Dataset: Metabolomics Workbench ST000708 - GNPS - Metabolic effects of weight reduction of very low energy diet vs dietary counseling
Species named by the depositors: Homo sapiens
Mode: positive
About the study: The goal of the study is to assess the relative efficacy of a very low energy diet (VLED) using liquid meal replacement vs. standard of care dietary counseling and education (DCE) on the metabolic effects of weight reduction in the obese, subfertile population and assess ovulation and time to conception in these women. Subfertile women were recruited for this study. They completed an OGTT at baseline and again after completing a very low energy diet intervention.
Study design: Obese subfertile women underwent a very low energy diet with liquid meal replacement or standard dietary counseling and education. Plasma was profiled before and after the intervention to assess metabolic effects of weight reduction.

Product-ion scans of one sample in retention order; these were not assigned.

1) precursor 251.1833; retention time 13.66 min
mass_to_charge = [59.052,80.950,93.035,117.090,121.028,139.037,149.023,149.062,167.053,177.055,205.085,205.122,209.090,209.132,209.182,233.120,234.138,251.185];
i = [0.05,0.01,0.02,0.01,0.09,0.01,1.00,0.04,0.01,0.18,0.06,0.04,0.01,0.01,0.02,0.03,0.02,0.32];

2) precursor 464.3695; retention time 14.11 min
mass_to_charge = [73.052,74.098,84.084,88.111,88.124,147.064,207.034,223.064,341.017,342.006,342.022,343.016,343.052,429.082,431.087,431.119,447.115,464.375];
i = [0.02,0.56,0.03,0.08,0.02,0.02,0.07,0.08,0.23,0.03,0.02,0.48,0.02,0.13,0.41,0.02,0.71,1.00];

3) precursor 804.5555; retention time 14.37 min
mass_to_charge = [301.142,413.267,414.270,621.483,744.466,744.631,745.486,804.551];
i = [0.02,0.64,0.64,0.09,0.04,0.02,0.06,1.00];

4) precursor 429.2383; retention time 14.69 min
mass_to_charge = [88.110,88.124,102.129,128.954,165.090,177.094,341.027,368.969,383.333,385.039,429.243];
i = [0.02,0.01,0.03,0.01,0.05,0.01,0.06,0.01,0.25,0.01,1.00];

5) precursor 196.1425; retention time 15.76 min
mass_to_charge = [54.939,54.948,69.962,71.942,84.082,110.987,112.051,113.951,131.963,136.022,137.069,154.097,154.977,161.099,179.095,179.107,179.122,196.144];
i = [0.02,0.02,0.17,0.11,0.03,0.01,0.25,1.00,0.02,0.03,0.03,0.26,0.93,0.04,0.03,0.01,0.06,0.58];

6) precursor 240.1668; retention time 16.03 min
mass_to_charge = [84.081,85.041,105.034,114.030,127.086,139.048,149.022,156.079,157.134,163.073,164.076,177.054,180.977,198.088,198.124,198.156,223.107,223.159];
i = [0.05,0.54,0.01,0.02,1.00,0.02,0.08,0.04,0.01,0.01,0.02,0.03,0.07,0.12,0.07,0.02,0.06,0.02];

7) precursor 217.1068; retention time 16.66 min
mass_to_charge = [54.988,55.057,83.053,98.976,111.043,115.954,115.965,129.069,155.069,156.935,156.987,157.017,157.975,158.013,173.081,175.985,199.095,217.107];
i = [0.06,0.04,0.04,1.00,0.08,0.02,0.03,0.04,0.22,0.03,0.02,0.44,0.02,0.31,0.13,0.10,0.04,0.90];

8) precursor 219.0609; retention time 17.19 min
mass_to_charge = [54.989,71.954,98.976,119.086,158.996,159.032,177.045,203.143];
i = [0.06,0.02,1.00,0.01,0.14,0.35,0.01,0.06];

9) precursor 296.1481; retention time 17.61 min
mass_to_charge = [59.052,84.085,88.077,149.022,150.034,166.009,184.018,195.066,195.113,205.085,209.162,212.102,237.135,240.081,254.149,254.184,279.175,296.151];
i = [0.08,0.08,0.13,0.99,0.07,0.42,0.34,0.19,0.12,0.06,0.06,0.08,0.10,0.23,0.22,0.07,0.64,1.00];

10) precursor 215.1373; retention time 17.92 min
mass_to_charge = [89.035,112.922,113.036,113.952,114.038,127.086,131.081,154.931,154.977,155.079,156.079,156.097,173.090,173.128,180.065,197.121,198.128,215.140];
i = [0.17,0.03,0.05,0.14,0.03,0.04,0.51,0.09,0.11,0.07,0.04,0.04,0.09,1.00,0.06,0.03,0.13,0.36];

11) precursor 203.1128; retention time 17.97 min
mass_to_charge = [60.047,82.999,101.008,101.949,102.092,111.003,125.025,125.061,142.979,143.020,143.054,144.063,161.094,161.981,162.008,170.111,185.099,203.114];
i = [0.04,1.00,0.76,0.11,0.14,0.04,0.07,0.04,0.07,0.14,0.87,0.04,0.09,0.03,0.06,0.03,0.06,0.37];

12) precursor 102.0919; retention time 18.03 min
mass_to_charge = [58.068,60.048,60.083,74.100,102.094];
i = [0.02,1.00,0.07,0.02,0.69];

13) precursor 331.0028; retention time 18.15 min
mass_to_charge = [91.055,92.058,98.985,149.022,150.025,174.991,176.986,205.085,206.085,211.028,226.968,252.999,254.993,272.938,287.056,314.146,314.174,331.003];
i = [0.25,0.12,0.87,0.24,0.17,0.18,0.41,0.07,0.10,0.06,0.05,0.41,0.21,0.06,0.08,0.27,0.06,1.00];

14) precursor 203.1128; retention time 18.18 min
mass_to_charge = [82.999,84.000,101.009,101.950,102.092,111.002,142.928,142.965,143.020,143.055,155.088,161.066,161.091,161.966,162.005,185.043,186.112,203.114];
i = [1.00,0.04,0.84,0.09,0.12,0.08,0.03,0.04,0.13,0.90,0.03,0.04,0.04,0.08,0.04,0.05,0.04,0.31];

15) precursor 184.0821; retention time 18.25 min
mass_to_charge = [71.956,82.999,83.048,84.082,96.063,100.051,100.056,101.008,101.107,101.949,106.038,124.024,125.047,125.101,142.062,143.022,143.055,184.080];
i = [0.06,1.00,0.03,0.03,0.03,0.03,0.04,0.42,0.04,0.10,0.03,0.48,0.02,0.04,0.13,0.08,0.34,0.26];

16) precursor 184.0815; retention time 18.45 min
mass_to_charge = [82.999,84.081,100.044,100.052,101.009,101.109,101.950,111.001,124.025,125.106,128.060,129.064,142.085,142.095,142.973,143.023,143.055,184.081];
i = [1.00,0.08,0.04,0.03,0.47,0.05,0.06,0.05,0.57,0.05,0.04,0.03,0.06,0.09,0.04,0.08,0.41,0.27];
